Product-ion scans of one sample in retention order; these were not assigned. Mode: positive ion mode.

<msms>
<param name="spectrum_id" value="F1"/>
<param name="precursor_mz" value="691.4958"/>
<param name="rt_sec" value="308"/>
<Mz>89.054 165.087 199.169 261.115 267.148 333.179 337.109 357.198 362.191 365.130 365.263 377.267 451.257 452.264 529.346 631.410 686.847 687.931 688.461 689.422 689.926 691.495</Mz>
<intensity>0.03 0.02 0.02 0.06 0.04 0.02 0.02 0.02 0.02 0.03 0.02 0.02 0.05 0.04 0.02 0.02 0.02 0.02 0.04 0.06 0.05 1.00</intensity>
</msms>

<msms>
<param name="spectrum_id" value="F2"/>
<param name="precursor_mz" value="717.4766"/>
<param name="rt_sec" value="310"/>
<Mz>87.039 123.027 177.112 233.070 265.335 269.250 310.208 395.369 685.453 685.935 686.417 697.525 713.927 714.041 714.097 714.435 714.487 714.780 715.448 715.504 715.943 717.476</Mz>
<intensity>0.02 0.02 0.04 0.01 0.01 0.03 0.02 0.01 0.03 0.03 0.02 0.01 0.02 0.03 0.02 0.04 0.02 0.02 0.05 0.07 0.03 1.00</intensity>
</msms>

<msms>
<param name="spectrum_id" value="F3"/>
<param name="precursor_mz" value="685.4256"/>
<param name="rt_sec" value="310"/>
<Mz>89.054 103.070 133.085 151.086 177.111 190.120 269.249 281.247 282.253 338.114 340.211 350.187 519.291 574.316 681.452 682.447 682.586 682.949 683.451 683.540 683.633 685.424</Mz>
<intensity>0.03 0.02 0.03 0.02 0.03 0.02 0.03 0.04 0.02 0.02 0.01 0.02 0.01 0.02 0.02 0.07 0.02 0.07 0.12 0.02 0.01 1.00</intensity>
</msms>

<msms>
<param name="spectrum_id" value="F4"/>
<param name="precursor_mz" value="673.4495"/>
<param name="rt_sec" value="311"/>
<Mz>151.087 167.103 177.107 217.113 281.252 283.161 337.106 350.245 363.252 366.140 611.457 641.395 669.991 670.394 670.423 670.523 671.172 671.388 671.467 671.516 671.898 673.449</Mz>
<intensity>0.03 0.02 0.04 0.02 0.04 0.03 0.02 0.03 0.02 0.02 0.03 0.03 0.02 0.06 0.05 0.10 0.02 0.07 0.10 0.05 0.03 1.00</intensity>
</msms>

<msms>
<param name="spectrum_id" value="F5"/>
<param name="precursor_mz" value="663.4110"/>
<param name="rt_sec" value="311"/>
<Mz>123.076 144.075 147.099 168.107 173.097 279.149 281.249 282.248 311.295 333.145 337.107 346.140 365.130 427.346 627.373 644.423 660.449 660.931 661.339 661.441 661.898 663.411</Mz>
<intensity>0.02 0.02 0.02 0.02 0.04 0.01 0.10 0.02 0.02 0.01 0.01 0.01 0.02 0.01 0.02 0.01 0.03 0.11 0.02 0.24 0.02 1.00</intensity>
</msms>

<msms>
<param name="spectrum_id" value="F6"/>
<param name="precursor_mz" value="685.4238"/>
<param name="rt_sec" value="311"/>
<Mz>83.078 133.083 195.111 231.127 239.242 283.262 328.225 333.744 365.132 367.142 393.208 427.271 499.274 529.364 557.297 681.449 682.461 682.958 683.414 683.457 683.905 685.424</Mz>
<intensity>0.05 0.08 0.05 0.04 0.04 0.04 0.04 0.04 0.04 0.05 0.05 0.05 0.04 0.04 0.04 0.13 0.29 0.10 0.21 0.26 0.11 1.00</intensity>
</msms>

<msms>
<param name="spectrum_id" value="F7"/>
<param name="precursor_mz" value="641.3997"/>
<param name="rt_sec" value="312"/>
<Mz>89.059 131.068 133.083 135.118 185.115 232.129 281.245 282.251 291.235 311.294 325.193 389.297 407.295 582.480 637.446 638.426 638.621 638.917 639.424 639.613 639.885 641.399</Mz>
<intensity>0.02 0.02 0.02 0.01 0.01 0.01 0.14 0.02 0.01 0.02 0.01 0.02 0.03 0.01 0.02 0.04 0.03 0.05 0.06 0.03 0.04 1.00</intensity>
</msms>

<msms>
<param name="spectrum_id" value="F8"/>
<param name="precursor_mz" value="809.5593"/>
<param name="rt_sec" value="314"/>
<Mz>149.053 175.154 333.246 337.105 449.311 483.343 495.260 498.378 563.404 773.400 788.572 805.473 805.573 805.802 806.503 806.550 806.598 807.167 807.409 807.553 807.987 809.559</Mz>
<intensity>0.01 0.01 0.01 0.01 0.01 0.01 0.01 0.01 0.01 0.01 0.01 0.01 0.01 0.01 0.02 0.02 0.02 0.01 0.01 0.02 0.01 1.00</intensity>
</msms>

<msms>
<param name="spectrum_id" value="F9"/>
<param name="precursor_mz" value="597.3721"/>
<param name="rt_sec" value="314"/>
<Mz>133.082 135.113 149.056 159.106 203.046 233.076 239.193 276.125 281.247 282.250 379.331 397.348 409.362 505.360 581.467 593.874 594.404 594.900 595.355 595.400 595.867 597.373</Mz>
<intensity>0.03 0.01 0.02 0.01 0.02 0.01 0.01 0.01 0.07 0.02 0.02 0.01 0.01 0.01 0.01 0.01 0.21 0.04 0.05 0.09 0.02 1.00</intensity>
</msms>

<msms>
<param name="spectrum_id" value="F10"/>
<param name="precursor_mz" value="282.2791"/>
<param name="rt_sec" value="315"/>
<Mz>83.080 95.080 97.062 97.099 109.100 117.087 121.097 123.119 128.102 133.079 135.116 149.130 156.139 166.166 169.161 185.153 243.225 245.223 248.244 265.249 266.247 282.282</Mz>
<intensity>0.07 0.13 0.12 0.17 0.07 0.07 0.12 0.10 0.06 0.08 0.06 0.10 0.07 0.10 0.06 0.06 0.12 0.09 0.09 0.10 0.06 1.00</intensity>
</msms>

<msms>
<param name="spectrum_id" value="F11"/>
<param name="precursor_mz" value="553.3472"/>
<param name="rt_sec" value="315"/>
<Mz>103.075 135.109 141.054 143.110 165.113 170.058 173.097 177.109 217.120 219.208 247.165 253.142 265.175 269.244 270.256 281.242 437.327 550.383 550.630 551.370 551.434 553.345</Mz>
<intensity>0.02 0.03 0.02 0.02 0.01 0.02 0.01 0.02 0.02 0.02 0.02 0.01 0.01 0.05 0.02 0.07 0.02 0.26 0.02 0.11 0.02 1.00</intensity>
</msms>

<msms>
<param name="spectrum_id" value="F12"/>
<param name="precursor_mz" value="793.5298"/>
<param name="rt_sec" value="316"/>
<Mz>117.089 173.069 221.137 227.144 255.233 261.037 307.268 363.230 449.243 470.330 479.303 479.355 481.333 493.317 521.403 738.745 789.497 790.495 790.540 791.430 791.525 793.530</Mz>
<intensity>0.03 0.02 0.01 0.01 0.02 0.01 0.02 0.01 0.02 0.01 0.02 0.01 0.02 0.03 0.01 0.01 0.04 0.01 0.02 0.03 0.07 1.00</intensity>
</msms>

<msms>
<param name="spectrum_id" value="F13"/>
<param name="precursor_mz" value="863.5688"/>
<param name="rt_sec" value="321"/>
<Mz>79.050 117.097 148.107 175.126 282.253 369.299 481.339 515.265 516.261 517.360 545.283 560.304 807.845 859.405 859.518 859.615 860.020 860.546 860.615 861.480 861.576 863.569</Mz>
<intensity>0.01 0.01 0.01 0.01 0.02 0.01 0.01 0.05 0.03 0.01 0.01 0.01 0.01 0.01 0.01 0.02 0.01 0.01 0.01 0.01 0.02 1.00</intensity>
</msms>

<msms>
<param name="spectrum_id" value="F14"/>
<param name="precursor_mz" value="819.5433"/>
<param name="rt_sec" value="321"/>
<Mz>281.247 282.254 337.108 515.263 516.268 517.263 585.449 815.481 815.593 815.979 816.446 816.579 817.510 817.552 819.543</Mz>
<intensity>0.01 0.01 0.01 0.04 0.01 0.01 0.01 0.01 0.02 0.01 0.01 0.01 0.01 0.01 1.00</intensity>
</msms>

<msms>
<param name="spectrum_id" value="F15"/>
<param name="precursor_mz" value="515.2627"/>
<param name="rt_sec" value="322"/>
<Mz>81.063 104.044 149.073 175.127 185.129 187.065 193.087 313.217 395.316 397.272 413.326 430.342 434.123 471.354 498.375 511.840 512.334 512.495 512.882 513.318 513.361 515.264</Mz>
<intensity>0.01 0.02 0.01 0.01 0.02 0.02 0.01 0.02 0.02 0.03 0.01 0.01 0.02 0.02 0.02 0.04 0.03 0.02 0.02 0.29 0.18 1.00</intensity>
</msms>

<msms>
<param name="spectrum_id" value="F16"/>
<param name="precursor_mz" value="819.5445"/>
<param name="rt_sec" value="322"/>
<Mz>149.060 282.246 286.857 301.837 355.298 471.344 493.286 493.372 506.372 515.263 565.308 815.536 815.583 815.983 816.406 816.515 817.396 817.441 817.520 817.561 818.006 819.541</Mz>
<intensity>0.01 0.01 0.01 0.01 0.02 0.01 0.02 0.01 0.01 0.05 0.01 0.01 0.02 0.03 0.02 0.02 0.01 0.02 0.03 0.04 0.02 1.00</intensity>
</msms>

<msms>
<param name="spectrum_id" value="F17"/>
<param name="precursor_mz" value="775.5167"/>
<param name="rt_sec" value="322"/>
<Mz>147.096 149.060 175.095 281.253 287.168 291.120 337.102 368.234 462.323 493.273 611.005 755.500 771.444 771.516 771.556 772.274 772.484 772.561 773.375 773.499 773.945 775.518</Mz>
<intensity>0.01 0.01 0.01 0.01 0.01 0.01 0.02 0.01 0.01 0.01 0.01 0.01 0.01 0.02 0.01 0.01 0.01 0.01 0.01 0.01 0.01 1.00</intensity>
</msms>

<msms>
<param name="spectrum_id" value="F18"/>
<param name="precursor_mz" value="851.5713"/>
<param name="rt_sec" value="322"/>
<Mz>109.060 137.017 193.121 239.158 327.291 367.711 511.339 515.256 522.293 590.492 649.356 752.941 818.596 830.595 847.672 848.491 848.553 848.604 849.040 849.568 850.054 851.569</Mz>
<intensity>0.02 0.02 0.02 0.02 0.02 0.02 0.02 0.03 0.02 0.02 0.03 0.02 0.02 0.02 0.02 0.02 0.05 0.03 0.04 0.07 0.04 1.00</intensity>
</msms>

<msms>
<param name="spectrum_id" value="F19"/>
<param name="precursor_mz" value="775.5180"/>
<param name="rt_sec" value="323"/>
<Mz>89.055 281.256 283.266 337.089 451.331 466.329 649.436 691.436 708.437 771.436 771.572 771.967 772.474 772.508 772.569 773.000 773.414 773.470 773.541 773.769 773.955 775.518</Mz>
<intensity>0.01 0.01 0.01 0.01 0.01 0.01 0.01 0.01 0.01 0.01 0.03 0.02 0.01 0.01 0.02 0.01 0.01 0.02 0.03 0.01 0.01 1.00</intensity>
</msms>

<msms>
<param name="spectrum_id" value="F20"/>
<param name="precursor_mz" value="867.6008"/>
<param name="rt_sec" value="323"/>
<Mz>337.104 397.249 445.365 540.342 551.320 552.319 553.327 782.509 834.349 863.523 863.577 863.658 864.564 865.418 865.565 867.600</Mz>
<intensity>0.01 0.01 0.01 0.01 0.04 0.01 0.01 0.01 0.01 0.02 0.03 0.03 0.03 0.01 0.03 1.00</intensity>
</msms>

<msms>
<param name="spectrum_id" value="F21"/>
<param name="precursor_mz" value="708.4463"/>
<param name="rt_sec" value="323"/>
<Mz>103.073 133.090 177.110 179.093 195.105 207.134 281.247 282.248 283.261 284.264 313.298 325.267 337.105 365.137 366.135 413.336 705.440 705.487 705.526 705.957 706.473 708.445</Mz>
<intensity>0.03 0.02 0.03 0.02 0.03 0.02 0.17 0.05 0.12 0.05 0.02 0.02 0.03 0.10 0.03 0.02 0.06 0.05 0.05 0.18 0.09 1.00</intensity>
</msms>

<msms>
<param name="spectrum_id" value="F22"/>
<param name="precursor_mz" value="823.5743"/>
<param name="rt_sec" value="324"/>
<Mz>337.108 819.474 819.552 819.584 819.626 819.985 820.536 821.512 821.565 823.574</Mz>
<intensity>0.01 0.01 0.02 0.02 0.02 0.01 0.02 0.01 0.01 1.00</intensity>
</msms>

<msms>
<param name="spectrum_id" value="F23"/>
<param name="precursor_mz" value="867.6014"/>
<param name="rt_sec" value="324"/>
<Mz>133.064 339.147 397.197 542.820 551.318 552.320 559.287 613.408 652.713 782.498 847.605 863.518 863.567 863.608 863.652 863.740 864.545 864.625 864.704 865.507 865.570 867.599</Mz>
<intensity>0.01 0.01 0.01 0.01 0.09 0.04 0.02 0.01 0.01 0.01 0.01 0.02 0.04 0.03 0.02 0.01 0.03 0.03 0.01 0.02 0.02 1.00</intensity>
</msms>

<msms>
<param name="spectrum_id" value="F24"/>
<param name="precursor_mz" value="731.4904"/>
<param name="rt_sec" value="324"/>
<Mz>117.090 132.110 133.079 159.097 166.084 177.115 282.252 284.269 337.081 355.720 456.355 556.462 727.433 727.541 727.930 727.982 728.380 728.434 728.517 729.444 729.513 731.490</Mz>
<intensity>0.01 0.01 0.02 0.01 0.01 0.01 0.01 0.01 0.01 0.01 0.01 0.01 0.01 0.01 0.01 0.01 0.01 0.02 0.01 0.02 0.01 1.00</intensity>
</msms>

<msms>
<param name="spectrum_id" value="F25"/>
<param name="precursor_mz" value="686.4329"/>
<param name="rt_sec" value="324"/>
<Mz>89.056 173.097 195.112 199.123 283.262 284.266 359.275 363.831 365.137 401.227 409.212 427.110 516.281 591.298 678.526 683.422 683.483 683.533 683.951 684.452 684.513 686.431</Mz>
<intensity>0.04 0.02 0.01 0.02 0.18 0.03 0.01 0.01 0.03 0.01 0.01 0.01 0.01 0.01 0.01 0.07 0.03 0.02 0.09 0.11 0.02 1.00</intensity>
</msms>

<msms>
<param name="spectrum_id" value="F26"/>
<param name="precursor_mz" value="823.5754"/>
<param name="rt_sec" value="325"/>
<Mz>117.087 143.028 255.281 269.252 307.276 365.135 415.258 437.270 509.319 728.941 738.480 792.923 819.485 819.539 819.607 820.481 820.545 820.615 821.505 821.556 821.648 823.574</Mz>
<intensity>0.01 0.01 0.01 0.01 0.01 0.01 0.01 0.01 0.01 0.01 0.01 0.01 0.01 0.02 0.02 0.01 0.01 0.01 0.01 0.02 0.01 1.00</intensity>
</msms>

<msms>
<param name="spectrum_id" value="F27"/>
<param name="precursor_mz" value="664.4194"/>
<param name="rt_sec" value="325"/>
<Mz>133.087 147.095 151.082 217.119 219.227 263.232 281.248 283.264 311.293 324.182 337.103 507.283 609.882 615.810 651.522 661.331 661.441 661.950 662.377 662.446 662.507 664.418</Mz>
<intensity>0.02 0.01 0.01 0.01 0.01 0.01 0.07 0.10 0.02 0.01 0.04 0.01 0.01 0.01 0.01 0.01 0.08 0.05 0.01 0.06 0.01 1.00</intensity>
</msms>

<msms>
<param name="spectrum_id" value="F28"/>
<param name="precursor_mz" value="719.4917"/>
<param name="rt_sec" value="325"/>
<Mz>89.053 103.072 165.093 225.153 270.231 273.216 325.267 337.101 407.298 455.318 457.366 533.349 687.441 690.711 716.462 716.545 716.961 717.469 717.848 717.946 717.975 719.491</Mz>
<intensity>0.02 0.02 0.02 0.02 0.02 0.02 0.02 0.03 0.02 0.02 0.02 0.02 0.03 0.03 0.55 0.06 0.55 0.18 0.03 0.03 0.03 1.00</intensity>
</msms>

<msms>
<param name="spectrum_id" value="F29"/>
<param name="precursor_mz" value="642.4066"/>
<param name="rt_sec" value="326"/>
<Mz>103.072 177.111 270.190 281.243 283.264 284.268 325.200 402.695 415.254 438.791 471.367 479.289 572.115 577.828 585.725 625.489 639.337 639.383 639.431 639.927 640.435 642.407</Mz>
<intensity>0.01 0.01 0.01 0.01 0.13 0.02 0.02 0.01 0.01 0.01 0.01 0.01 0.01 0.01 0.01 0.01 0.01 0.03 0.03 0.07 0.07 1.00</intensity>
</msms>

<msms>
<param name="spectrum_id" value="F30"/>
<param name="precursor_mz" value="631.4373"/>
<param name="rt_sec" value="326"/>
<Mz>81.027 166.129 173.098 195.108 195.821 215.167 239.138 283.261 284.270 319.228 321.153 415.297 418.284 446.253 477.321 505.338 621.423 628.381 628.447 629.403 629.449 631.441</Mz>
<intensity>0.01 0.02 0.01 0.01 0.01 0.02 0.01 0.17 0.03 0.01 0.01 0.01 0.01 0.01 0.01 0.01 0.01 0.03 0.01 0.04 0.04 1.00</intensity>
</msms>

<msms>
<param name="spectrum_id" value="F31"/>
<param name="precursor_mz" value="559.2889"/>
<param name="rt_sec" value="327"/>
<Mz>89.056 207.135 439.337 479.336 479.401 556.409 557.374 557.426 559.289</Mz>
<intensity>0.01 0.01 0.01 0.01 0.01 0.01 0.01 0.01 1.00</intensity>
</msms>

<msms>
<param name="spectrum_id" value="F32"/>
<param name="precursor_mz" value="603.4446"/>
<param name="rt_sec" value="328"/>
<Mz>600.495 603.445</Mz>
<intensity>0.01 1.00</intensity>
</msms>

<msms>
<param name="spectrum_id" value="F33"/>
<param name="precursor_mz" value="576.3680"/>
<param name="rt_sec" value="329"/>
<Mz>151.103 158.108 249.037 263.234 277.223 281.254 283.260 334.199 337.093 411.368 443.320 479.396 496.431 501.376 573.022 573.360 573.427 573.892 574.380 574.437 574.478 576.367</Mz>
<intensity>0.03 0.03 0.03 0.04 0.03 0.04 0.07 0.03 0.03 0.05 0.03 0.04 0.05 0.23 0.03 0.05 0.15 0.04 0.03 0.12 0.04 1.00</intensity>
</msms>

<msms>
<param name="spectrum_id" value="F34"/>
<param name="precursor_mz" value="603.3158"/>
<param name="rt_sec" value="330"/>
<Mz>115.071 185.118 227.163 483.364 523.358 523.416 524.429 599.436 600.455 601.319 601.357 601.420 601.459 603.315</Mz>
<intensity>0.01 0.01 0.01 0.02 0.01 0.01 0.01 0.01 0.01 0.01 0.01 0.02 0.01 1.00</intensity>
</msms>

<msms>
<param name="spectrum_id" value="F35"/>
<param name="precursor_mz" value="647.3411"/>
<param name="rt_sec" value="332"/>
<Mz>297.268 337.108 527.392 528.407 567.380 567.444 644.463 645.434 647.341</Mz>
<intensity>0.01 0.02 0.03 0.01 0.01 0.01 0.01 0.01 1.00</intensity>
</msms>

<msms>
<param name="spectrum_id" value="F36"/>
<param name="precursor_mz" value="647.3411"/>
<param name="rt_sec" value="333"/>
<Mz>108.087 117.087 175.130 277.095 297.280 337.107 527.392 528.400 567.450 568.445 644.480 645.333 645.461 647.341</Mz>
<intensity>0.01 0.01 0.01 0.01 0.01 0.03 0.02 0.01 0.01 0.01 0.01 0.01 0.04 1.00</intensity>
</msms>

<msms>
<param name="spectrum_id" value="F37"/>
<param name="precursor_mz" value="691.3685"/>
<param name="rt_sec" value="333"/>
<Mz>571.417 572.416 611.469 687.508 688.429 688.494 689.480 691.367</Mz>
<intensity>0.03 0.01 0.01 0.01 0.01 0.01 0.02 1.00</intensity>
</msms>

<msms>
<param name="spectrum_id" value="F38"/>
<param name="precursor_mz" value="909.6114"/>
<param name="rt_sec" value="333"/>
<Mz>217.197 283.261 284.259 653.375 654.390 905.546 905.655 906.663 907.479 907.555 907.607 909.611</Mz>
<intensity>0.01 0.03 0.02 0.01 0.01 0.01 0.03 0.01 0.01 0.02 0.02 1.00</intensity>
</msms>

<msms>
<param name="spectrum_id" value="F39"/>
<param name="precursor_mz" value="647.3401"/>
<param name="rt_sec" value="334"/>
<Mz>133.084 157.118 175.133 177.111 193.041 195.058 195.151 239.085 277.105 282.225 337.106 371.221 527.391 567.446 567.547 568.446 643.432 644.475 644.605 645.377 645.457 647.341</Mz>
<intensity>0.01 0.01 0.01 0.01 0.01 0.01 0.01 0.01 0.01 0.01 0.04 0.01 0.02 0.02 0.01 0.01 0.01 0.01 0.01 0.01 0.05 1.00</intensity>
</msms>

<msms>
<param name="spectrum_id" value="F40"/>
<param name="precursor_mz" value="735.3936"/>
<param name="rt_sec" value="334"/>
<Mz>133.085 141.083 217.109 241.202 304.262 311.135 326.258 414.735 423.172 496.340 543.300 615.453 616.450 655.475 731.437 731.529 732.104 732.477 732.516 733.455 733.525 735.393</Mz>
<intensity>0.01 0.01 0.01 0.01 0.01 0.01 0.01 0.01 0.01 0.01 0.01 0.04 0.02 0.01 0.01 0.02 0.01 0.01 0.01 0.03 0.04 1.00</intensity>
</msms>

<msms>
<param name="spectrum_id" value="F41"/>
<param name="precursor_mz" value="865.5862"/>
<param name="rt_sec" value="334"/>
<Mz>283.266 284.270 449.322 609.345 747.527 765.539 766.533 861.634 862.535 862.582 862.637 863.539 865.585</Mz>
<intensity>0.02 0.02 0.01 0.01 0.01 0.01 0.01 0.02 0.01 0.01 0.01 0.02 1.00</intensity>
</msms>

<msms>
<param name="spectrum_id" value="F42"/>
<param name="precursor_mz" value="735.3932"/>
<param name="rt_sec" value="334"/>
<Mz>115.077 177.114 273.181 329.314 396.052 423.326 485.363 538.270 615.447 616.451 617.451 634.477 655.489 731.524 732.486 732.545 733.509 735.393</Mz>
<intensity>0.01 0.01 0.01 0.01 0.01 0.01 0.01 0.01 0.04 0.01 0.01 0.01 0.01 0.01 0.01 0.02 0.06 1.00</intensity>
</msms>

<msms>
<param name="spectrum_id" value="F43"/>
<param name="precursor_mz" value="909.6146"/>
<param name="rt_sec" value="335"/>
<Mz>183.103 191.191 221.129 269.067 283.253 284.261 337.103 437.335 484.394 503.407 605.223 639.458 809.562 893.606 905.572 905.621 905.690 906.504 907.558 907.638 907.735 909.619</Mz>
<intensity>0.02 0.03 0.02 0.02 0.02 0.03 0.03 0.02 0.02 0.02 0.02 0.03 0.09 0.02 0.05 0.04 0.02 0.02 0.08 0.11 0.03 1.00</intensity>
</msms>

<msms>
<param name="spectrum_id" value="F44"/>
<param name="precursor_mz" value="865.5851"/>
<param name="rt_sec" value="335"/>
<Mz>133.087 283.263 284.264 337.101 441.265 442.264 449.318 507.411 765.533 766.535 861.572 861.629 862.514 862.585 862.620 862.647 862.750 863.552 865.586</Mz>
<intensity>0.01 0.01 0.02 0.01 0.01 0.01 0.01 0.01 0.02 0.01 0.01 0.02 0.01 0.01 0.01 0.01 0.01 0.03 1.00</intensity>
</msms>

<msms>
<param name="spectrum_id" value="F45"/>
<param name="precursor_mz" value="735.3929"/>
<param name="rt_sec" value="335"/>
<Mz>95.054 141.090 223.061 261.113 338.111 343.086 377.232 412.364 434.266 615.412 615.448 616.451 634.461 635.467 655.505 731.365 731.494 731.550 732.501 732.533 733.512 735.392</Mz>
<intensity>0.01 0.01 0.01 0.01 0.01 0.01 0.01 0.01 0.01 0.02 0.03 0.01 0.01 0.01 0.01 0.01 0.01 0.01 0.02 0.02 0.06 1.00</intensity>
</msms>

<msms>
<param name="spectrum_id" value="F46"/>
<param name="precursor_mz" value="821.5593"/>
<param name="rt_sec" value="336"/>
<Mz>133.086 283.262 284.263 481.283 505.361 721.503 722.509 817.552 817.609 818.615 819.558 821.559</Mz>
<intensity>0.01 0.01 0.01 0.01 0.01 0.04 0.02 0.01 0.03 0.02 0.02 1.00</intensity>
</msms>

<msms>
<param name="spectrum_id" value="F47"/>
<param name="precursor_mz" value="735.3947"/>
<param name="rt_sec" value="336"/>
<Mz>171.129 235.165 241.253 301.227 337.102 358.209 461.291 615.445 616.456 617.439 634.455 635.443 655.486 655.520 731.514 731.815 732.462 732.530 733.334 733.430 733.527 735.392</Mz>
<intensity>0.01 0.01 0.01 0.01 0.01 0.01 0.01 0.02 0.01 0.01 0.01 0.01 0.02 0.01 0.03 0.01 0.02 0.02 0.01 0.01 0.03 1.00</intensity>
</msms>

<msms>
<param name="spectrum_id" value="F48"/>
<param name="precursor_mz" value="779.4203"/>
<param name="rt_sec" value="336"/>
<Mz>337.108 659.481 775.515 775.553 777.533 779.418</Mz>
<intensity>0.03 0.03 0.02 0.02 1.00 0.77</intensity>
</msms>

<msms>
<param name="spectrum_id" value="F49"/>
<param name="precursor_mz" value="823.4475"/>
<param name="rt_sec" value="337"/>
<Mz>89.058 159.118 177.112 309.160 365.134 378.341 465.338 487.314 494.208 605.474 703.128 703.499 705.506 722.506 723.524 744.509 819.447 819.543 820.544 820.592 821.560 823.444</Mz>
<intensity>0.01 0.01 0.01 0.01 0.02 0.01 0.01 0.01 0.01 0.01 0.01 0.02 0.01 0.02 0.01 0.01 0.01 0.04 0.03 0.01 0.55 1.00</intensity>
</msms>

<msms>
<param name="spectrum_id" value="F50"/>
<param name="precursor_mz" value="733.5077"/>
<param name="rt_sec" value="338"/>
<Mz>108.062 164.078 239.127 283.252 283.276 284.269 285.266 382.195 477.266 615.448 633.446 634.456 655.492 729.502 730.549 731.341 731.519 733.507</Mz>
<intensity>0.01 0.01 0.01 0.01 0.01 0.01 0.01 0.01 0.01 0.01 0.01 0.01 0.01 0.01 0.01 0.01 0.03 1.00</intensity>
</msms>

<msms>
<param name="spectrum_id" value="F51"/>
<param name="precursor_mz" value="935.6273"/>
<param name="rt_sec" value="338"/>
<Mz>151.073 184.078 227.148 233.175 262.200 465.358 479.333 519.244 527.346 538.398 561.455 745.817 843.567 853.376 854.591 931.532 931.668 932.580 932.646 933.493 933.623 935.628</Mz>
<intensity>0.02 0.02 0.02 0.02 0.03 0.03 0.02 0.02 0.02 0.02 0.02 0.04 0.02 0.02 0.03 0.03 0.08 0.04 0.05 0.03 0.03 1.00</intensity>
</msms>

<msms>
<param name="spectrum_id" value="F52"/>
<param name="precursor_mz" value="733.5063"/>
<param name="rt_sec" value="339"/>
<Mz>102.076 125.089 146.107 147.103 217.137 239.088 263.215 283.263 287.174 337.110 373.065 572.534 629.424 696.015 729.473 729.544 730.402 730.520 731.003 731.060 731.507 733.507</Mz>
<intensity>0.01 0.01 0.01 0.01 0.01 0.01 0.01 0.01 0.01 0.01 0.01 0.01 0.01 0.01 0.01 0.01 0.01 0.02 0.01 0.01 0.05 1.00</intensity>
</msms>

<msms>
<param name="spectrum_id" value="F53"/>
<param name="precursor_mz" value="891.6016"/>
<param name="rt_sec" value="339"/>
<Mz>115.110 233.171 309.274 382.185 403.206 450.368 460.333 551.343 569.253 573.420 660.519 789.708 809.568 859.476 887.508 887.635 888.534 888.581 888.636 889.522 889.604 891.602</Mz>
<intensity>0.01 0.01 0.02 0.01 0.01 0.01 0.01 0.01 0.01 0.02 0.01 0.01 0.02 0.01 0.01 0.05 0.03 0.03 0.04 0.02 0.04 1.00</intensity>
</msms>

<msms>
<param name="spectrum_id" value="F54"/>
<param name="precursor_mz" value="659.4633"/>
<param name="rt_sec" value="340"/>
<Mz>81.026 99.077 117.086 157.104 175.132 176.130 185.118 186.123 215.144 235.161 244.167 273.184 331.212 380.243 389.255 418.294 447.300 506.351 563.375 621.418 657.429 657.477</Mz>
<intensity>0.15 0.23 0.67 0.25 0.28 0.17 0.14 1.00 0.84 0.19 0.39 0.33 0.14 0.17 0.31 0.15 0.47 0.14 0.25 0.33 0.26 0.29</intensity>
</msms>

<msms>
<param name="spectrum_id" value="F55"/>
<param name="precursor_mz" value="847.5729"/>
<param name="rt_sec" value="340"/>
<Mz>115.077 181.986 196.138 253.189 309.277 337.102 339.283 389.250 608.444 663.563 666.555 739.947 843.471 843.541 843.606 844.618 845.148 845.213 845.475 845.545 845.608 847.574</Mz>
<intensity>0.01 0.01 0.01 0.01 0.03 0.02 0.01 0.02 0.01 0.01 0.01 0.01 0.02 0.02 0.06 0.04 0.01 0.01 0.04 0.02 0.03 1.00</intensity>
</msms>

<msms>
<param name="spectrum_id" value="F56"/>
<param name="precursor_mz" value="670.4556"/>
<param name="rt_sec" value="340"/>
<Mz>217.109 261.118 283.265 284.261 325.197 339.236 340.234 415.233 429.086 507.414 508.430 667.111 667.449 667.573 667.787 667.974 668.121 668.387 668.460 668.499 668.612 670.456</Mz>
<intensity>0.03 0.03 0.20 0.04 0.02 0.04 0.03 0.02 0.02 0.05 0.03 0.02 0.13 0.03 0.08 0.05 0.05 0.03 0.05 0.04 0.03 1.00</intensity>
</msms>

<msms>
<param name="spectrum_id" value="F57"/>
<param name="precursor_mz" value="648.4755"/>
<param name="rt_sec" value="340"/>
<Mz>87.040 99.077 101.092 108.083 115.072 117.088 137.105 166.128 173.118 175.132 195.154 204.152 224.166 233.176 234.175 337.075 337.105 338.103 483.350 645.454 646.461 646.917</Mz>
<intensity>0.03 0.07 0.03 0.27 0.10 0.20 0.17 0.15 0.05 0.34 0.04 0.16 0.04 0.20 0.03 0.04 0.28 0.03 0.05 1.00 0.33 0.03</intensity>
</msms>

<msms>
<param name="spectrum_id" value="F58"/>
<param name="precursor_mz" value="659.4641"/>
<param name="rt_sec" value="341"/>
<Mz>81.025 99.075 115.075 117.087 157.102 175.130 186.122 215.144 233.174 244.166 273.180 302.208 313.199 331.214 389.254 447.295 505.337 506.341 563.375 621.377 657.441 657.470</Mz>
<intensity>0.16 0.20 0.23 0.48 0.32 0.32 1.00 0.67 0.19 0.36 0.18 0.23 0.15 0.13 0.22 0.17 0.33 0.14 0.20 0.13 0.21 0.20</intensity>
</msms>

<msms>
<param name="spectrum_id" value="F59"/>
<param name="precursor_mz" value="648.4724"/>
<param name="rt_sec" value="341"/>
<Mz>87.039 99.077 108.083 115.071 117.087 118.089 137.103 157.121 166.126 175.131 195.147 204.154 233.176 262.195 291.220 337.104 338.105 349.258 407.296 425.302 645.456 646.460</Mz>
<intensity>0.09 0.21 0.31 0.17 0.47 0.07 0.19 0.18 0.29 0.69 0.13 0.27 0.50 0.14 0.16 0.49 0.11 0.07 0.09 0.07 1.00 0.42</intensity>
</msms>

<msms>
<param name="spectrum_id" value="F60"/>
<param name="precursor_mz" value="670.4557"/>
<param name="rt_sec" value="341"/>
<Mz>87.040 99.079 186.126 233.180 244.169 302.205 339.231 340.227 652.516 653.477 654.488 667.130 667.366 667.459 667.547 667.793 667.888 668.110 668.482 668.635 668.790 670.456</Mz>
<intensity>0.01 0.01 0.02 0.02 0.02 0.03 0.02 0.02 0.01 0.02 0.01 0.01 0.02 0.10 0.01 0.06 0.01 0.02 0.07 0.02 0.02 1.00</intensity>
</msms>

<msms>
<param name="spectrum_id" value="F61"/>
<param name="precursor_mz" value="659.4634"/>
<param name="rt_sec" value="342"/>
<Mz>81.027 99.076 115.071 117.085 157.102 175.132 185.115 186.122 206.137 214.141 215.145 244.164 273.184 302.207 331.215 380.247 387.240 389.251 447.292 563.384 621.417 657.463</Mz>
<intensity>0.48 0.24 0.43 0.86 0.35 0.39 0.34 1.00 0.39 0.29 0.96 0.51 0.64 0.29 0.25 0.31 0.31 0.32 0.41 0.39 0.27 0.43</intensity>
</msms>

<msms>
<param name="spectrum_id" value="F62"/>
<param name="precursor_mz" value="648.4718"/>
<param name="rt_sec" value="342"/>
<Mz>87.039 99.077 101.092 108.082 115.071 117.088 137.105 145.120 157.122 166.126 175.133 195.147 204.153 224.167 233.173 262.192 291.214 337.104 338.105 483.361 645.455 646.441</Mz>
<intensity>0.18 0.18 0.21 0.54 0.39 0.41 0.27 0.42 0.18 0.35 0.54 0.18 0.12 0.10 0.45 0.13 0.13 1.00 0.10 0.09 0.51 0.09</intensity>
</msms>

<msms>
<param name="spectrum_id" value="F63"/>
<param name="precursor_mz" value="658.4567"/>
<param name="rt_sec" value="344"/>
<Mz>115.071 156.095 157.107 185.114 186.122 214.137 215.146 231.161 233.173 243.160 264.180 272.180 289.201 313.199 329.193 380.253 438.298 447.297 503.307 655.431 655.932 656.454</Mz>
<intensity>0.52 0.37 0.28 1.00 0.47 0.46 0.19 0.21 0.20 0.29 0.26 0.63 0.20 0.21 0.20 0.24 0.30 0.23 0.25 0.59 0.55 0.20</intensity>
</msms>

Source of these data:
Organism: Homo sapiens
Instrument: maXis
Clinical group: healthy
Material: skin
Study: DrugMetabolism
Keywords: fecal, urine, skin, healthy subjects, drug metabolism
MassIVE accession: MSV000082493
